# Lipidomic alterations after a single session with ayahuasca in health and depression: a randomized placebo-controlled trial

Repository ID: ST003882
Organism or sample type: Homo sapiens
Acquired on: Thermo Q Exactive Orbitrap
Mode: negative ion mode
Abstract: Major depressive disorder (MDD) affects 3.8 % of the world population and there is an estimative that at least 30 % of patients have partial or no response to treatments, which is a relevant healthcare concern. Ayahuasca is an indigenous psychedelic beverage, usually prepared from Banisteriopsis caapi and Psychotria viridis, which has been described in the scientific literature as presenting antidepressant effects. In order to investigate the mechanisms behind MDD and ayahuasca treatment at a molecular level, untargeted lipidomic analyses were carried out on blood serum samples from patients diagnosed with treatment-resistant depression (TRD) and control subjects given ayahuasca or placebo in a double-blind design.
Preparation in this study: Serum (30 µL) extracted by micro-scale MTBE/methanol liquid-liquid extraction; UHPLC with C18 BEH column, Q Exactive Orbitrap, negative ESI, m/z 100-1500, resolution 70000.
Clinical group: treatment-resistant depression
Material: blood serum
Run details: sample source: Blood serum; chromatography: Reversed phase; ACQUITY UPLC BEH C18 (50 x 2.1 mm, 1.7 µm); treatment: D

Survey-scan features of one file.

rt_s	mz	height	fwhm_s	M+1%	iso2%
483	532.286	1.1e5	6	-	-
483	569.223	1.1e5	32	-	-
483	224.993	1.1e5	4	-	-
483	548.258	2.9e5	37	-	-
483	299.150	1.5e5	27	-	-
483	202.030	1.3e5	4	-	-
483	283.192	1.1e5	15	-	-
483	142.012	9.4e4	23	-	-
483	397.332	9.3e4	9	-	-
483	139.077	9.2e4	15	-	-
484	660.554	1.4e5	14	-	-
484	122.033	1.2e5	26	-	-
484	313.239	1.2e5	18	-	-
484	174.992	1.0e5	9	-	-
484	437.025	9.1e4	5	-	-
484	217.090	7.7e4	5	-	-
485	401.219	1.2e5	28	-	-
485	685.600	1.2e5	19	-	-
485	209.004	1.0e5	16	-	-
485	183.005	8.0e4	4	-	-
486	641.261	1.6e5	7	-	-
486	271.228	1.4e5	22	-	-
486	778.588	1.4e5	5	-	-
486	445.243	9.3e4	26	-	-
486	686.569	4.2e5	22	50	-
486	217.108	1.2e5	20	-	-
486	375.996	1.2e5	10	-	-
486	568.226	1.1e5	6	-	-
486	298.157	1.1e5	7	-	-
486	113.061	1.0e5	23	-	-
486	359.208	8.7e4	11	-	-
486	419.329	8.3e4	5	-	-
486	625.237	7.5e4	11	-	-
487	485.213	1.2e5	4	-	-
487	118.041	1.1e5	15	-	-
487	529.270	1.1e5	9	-	-
487	387.203	9.7e4	39	-	-
487	509.357	9.1e4	6	-	-
487	371.208	8.9e4	7	-	-
488	843.589	1.8e5	10	-	-
